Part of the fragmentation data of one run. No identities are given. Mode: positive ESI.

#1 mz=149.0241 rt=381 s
strong (>30%): 149.0226
medium (5-30%): 97.9904

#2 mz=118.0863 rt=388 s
strong (>30%): 118.0857
medium (5-30%): 117.9596 117.0917
weak (<5%): 118.4008

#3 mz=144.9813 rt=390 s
strong (>30%): 121.9656
medium (5-30%): 121.9352

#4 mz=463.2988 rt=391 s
strong (>30%): 463.3005 268.0865
medium (5-30%): 461.3025 372.1430 346.2357 337.1761 316.1587 266.7738 259.8993 251.1675 223.1458 135.0495

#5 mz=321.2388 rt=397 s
strong (>30%): 321.2353
medium (5-30%): 263.1246 164.9267
weak (<5%): 159.4723

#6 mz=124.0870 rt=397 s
strong (>30%): 124.0886
medium (5-30%): 106.0749
weak (<5%): 116.5644

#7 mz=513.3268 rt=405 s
strong (>30%): 341.3051
medium (5-30%): 495.3078 478.3006 477.2866 469.2527 421.2748 360.1827 342.3115 341.2597 311.9275 300.2030 293.0902 247.0583 212.9780 211.1473 173.0139 172.9460 155.0073

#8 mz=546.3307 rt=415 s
strong (>30%): 488.3162 487.2965 431.2300 375.1730
medium (5-30%): 546.3314 489.3055 487.2176 432.2222 431.1839 393.1974 377.1939 376.1859 321.3086 320.1160 319.1017 263.0497 225.1013 119.0884

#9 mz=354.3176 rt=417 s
strong (>30%): 349.3344 332.2956 332.2716 331.2872 331.2518 310.2968 270.9211 256.8397 230.1350 189.1500 148.0869 142.9355 137.0983 120.0955
medium (5-30%): 295.2872 270.0034 257.7410

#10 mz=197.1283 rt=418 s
strong (>30%): 197.1254
medium (5-30%): 169.1267 100.6699
weak (<5%): 175.2603

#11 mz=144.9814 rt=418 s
strong (>30%): 121.9672
medium (5-30%): 128.0733 92.0415

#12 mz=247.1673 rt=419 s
strong (>30%): 124.0885
medium (5-30%): 247.1665 206.1357 197.1136 126.0922 109.1056 81.0689

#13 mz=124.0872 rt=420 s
strong (>30%): 124.0864
medium (5-30%): 124.0273 123.9536
weak (<5%): 124.2773

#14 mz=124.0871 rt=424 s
strong (>30%): 124.0861
medium (5-30%): 116.9728

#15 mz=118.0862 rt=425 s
strong (>30%): 118.0865
medium (5-30%): 118.1434 118.1209 118.0568 118.0378

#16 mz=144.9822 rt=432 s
strong (>30%): 144.9794 121.9669
medium (5-30%): 131.9619 105.9446

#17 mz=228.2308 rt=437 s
strong (>30%): 228.2275 211.1144
medium (5-30%): 226.2196 215.1148 211.0952 209.1724 186.9805 183.1048 181.0996 97.0991 81.0697

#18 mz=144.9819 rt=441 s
strong (>30%): 144.9802 121.9661
medium (5-30%): 131.9623 121.9402

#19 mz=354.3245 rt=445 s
strong (>30%): 331.3014 319.3005 148.0867
medium (5-30%): 339.3468 337.3268 336.3220 332.3006 318.3246 313.2842 195.1692 185.0083 125.1383 118.0888 101.0602 97.1036 89.0382 83.0830 81.0733

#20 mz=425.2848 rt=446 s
strong (>30%): 425.2882
medium (5-30%): 423.2096 367.1224 229.1303 224.8683 164.9309
weak (<5%): 123.0426

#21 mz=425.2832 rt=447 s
strong (>30%): 425.2856
medium (5-30%): 423.3322 423.2388 387.7581 329.8106 300.8080 267.1181 237.0031 142.9450 95.0852
weak (<5%): 422.1681 357.1495 194.0407

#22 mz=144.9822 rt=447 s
strong (>30%): 144.9809 121.9661
medium (5-30%): 131.9565 128.0806 122.9724 103.9545 90.0559
weak (<5%): 121.9378

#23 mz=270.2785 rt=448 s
strong (>30%): 270.2747
medium (5-30%): 233.2299 231.0790 229.9536 225.1071 198.8675 125.1139 95.0900 95.0762

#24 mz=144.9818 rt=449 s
strong (>30%): 144.9806 121.9647
medium (5-30%): 131.9583 122.9685 118.0663 103.9495

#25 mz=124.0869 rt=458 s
strong (>30%): 124.0862
medium (5-30%): 121.0379

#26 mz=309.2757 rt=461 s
strong (>30%): 270.2791
medium (5-30%): 270.2328 193.0850 137.0508
weak (<5%): 108.0996

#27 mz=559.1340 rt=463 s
strong (>30%): 559.1371
medium (5-30%): 515.3514 399.1879 373.0994 367.2785 360.1966 358.0687 355.0347 347.8794 312.2894 310.9833 302.2192 301.0715 292.2313 290.1697 270.9577 225.0647 196.9863

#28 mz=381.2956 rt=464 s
strong (>30%): 342.1747 319.0268 287.2675
medium (5-30%): 377.1179

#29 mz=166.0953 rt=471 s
strong (>30%): 166.0984 124.0860
medium (5-30%): 139.1224 120.0829 120.0488 107.0532

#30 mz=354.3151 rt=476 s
strong (>30%): 349.3137 332.3102 332.2734 331.2909 313.2735 295.2320 267.1121 235.0785 142.9481 131.0897 100.0618

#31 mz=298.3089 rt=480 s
strong (>30%): 258.2466 257.2493 257.1487 256.2823 241.2120 83.0874
medium (5-30%): 275.2519 243.2067 239.1549

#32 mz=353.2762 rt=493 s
strong (>30%): 351.2435 332.2963 331.2942 313.2919 303.3050 280.1317 269.1150 249.1414 196.8586 137.1235
medium (5-30%): 351.1251 97.9073

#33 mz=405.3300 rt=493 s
strong (>30%): 405.3282
medium (5-30%): 403.2843 345.1345 265.2299 235.1305 172.1132 171.0637
weak (<5%): 367.2579

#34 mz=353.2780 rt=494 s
strong (>30%): 351.1676 332.3113 331.3012 331.2364 314.2908 294.1422 293.1924 292.2215 254.1243 117.0740
medium (5-30%): 351.1205

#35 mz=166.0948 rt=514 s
strong (>30%): 166.0981 124.0910
medium (5-30%): 148.0755 126.0549 120.0820 109.1000

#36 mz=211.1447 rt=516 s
strong (>30%): 211.1479
medium (5-30%): 194.1144 177.1606 153.0810 98.0608 86.0905

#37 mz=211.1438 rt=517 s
strong (>30%): 211.1407
medium (5-30%): 195.1366 183.1405
weak (<5%): 105.0289

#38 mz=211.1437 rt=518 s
strong (>30%): 211.1445
medium (5-30%): 127.0897

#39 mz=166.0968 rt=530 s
strong (>30%): 166.0966
medium (5-30%): 166.0418 165.1059

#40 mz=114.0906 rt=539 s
strong (>30%): 114.0856 114.0679
medium (5-30%): 114.0294 113.0495

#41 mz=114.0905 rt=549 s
strong (>30%): 114.0903
medium (5-30%): 114.1288
weak (<5%): 114.5278

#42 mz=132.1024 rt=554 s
strong (>30%): 132.0992 86.0870
medium (5-30%): 121.9625

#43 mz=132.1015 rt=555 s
strong (>30%): 132.0997 121.9671
medium (5-30%): 103.0560 86.0965

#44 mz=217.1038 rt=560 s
strong (>30%): 217.1041
medium (5-30%): 215.0799 176.9514 158.0907 151.9359

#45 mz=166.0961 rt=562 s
strong (>30%): 139.1203 125.0832 125.0238 121.0733 107.0494
medium (5-30%): 126.0336

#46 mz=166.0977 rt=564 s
strong (>30%): 124.0898 120.0824
medium (5-30%): 120.0550

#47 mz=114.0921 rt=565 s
strong (>30%): 114.0911
medium (5-30%): 114.1356 114.0746 114.0480

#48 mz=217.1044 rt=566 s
strong (>30%): 217.1032
medium (5-30%): 199.0722 193.9783 169.9396 151.9414 117.0723

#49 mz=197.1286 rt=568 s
strong (>30%): 197.1308
medium (5-30%): 179.1408 169.1247 169.0602 155.0846 84.0814 82.9452

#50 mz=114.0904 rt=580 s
strong (>30%): 114.0907
medium (5-30%): 114.0509 113.0734
weak (<5%): 114.3716

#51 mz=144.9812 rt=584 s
strong (>30%): 144.9808 121.9641
medium (5-30%): 131.9637 121.9357 121.9221 103.9581
weak (<5%): 123.9734

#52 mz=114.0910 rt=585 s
strong (>30%): 114.0898
medium (5-30%): 114.4243 114.0635
weak (<5%): 114.4836 114.2437 114.1952 114.0456

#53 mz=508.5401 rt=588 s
strong (>30%): 508.5428
medium (5-30%): 284.2960 281.2943 256.2641
weak (<5%): 506.3901 491.0150 339.1417 299.1644 296.0822 282.2649 267.2584 267.1476 265.1919 257.2310 239.1584 215.1505 134.9985 99.0432

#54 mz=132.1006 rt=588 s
strong (>30%): 132.0995
medium (5-30%): 121.9644 86.1015
weak (<5%): 113.7515

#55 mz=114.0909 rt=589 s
strong (>30%): 114.0873
medium (5-30%): 114.0280

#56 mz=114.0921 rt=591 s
strong (>30%): 114.0911
medium (5-30%): 114.0619 113.0722
weak (<5%): 113.0479

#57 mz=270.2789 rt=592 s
strong (>30%): 270.2752
medium (5-30%): 230.1381 211.1419 209.1567 196.9975 173.1848 158.1254 154.0448
weak (<5%): 115.9748 80.9485

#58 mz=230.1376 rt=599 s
strong (>30%): 230.1394
medium (5-30%): 210.9232 189.1106
weak (<5%): 224.8979 209.8811 207.9749 201.8710 192.9081 188.9743 187.1477 185.9594 184.9042 182.9791 182.1039 174.8998 172.0746 156.8284 86.1037

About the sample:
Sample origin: Staphylococcus epidermidis
Acquired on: maXis
Medium: Tryptic Soy Broth
Material: bacterial culture supernatant extract
Extract: methanol
Setting: healthy human skin isolate
Study: Staphylococcus healthy skin isolates
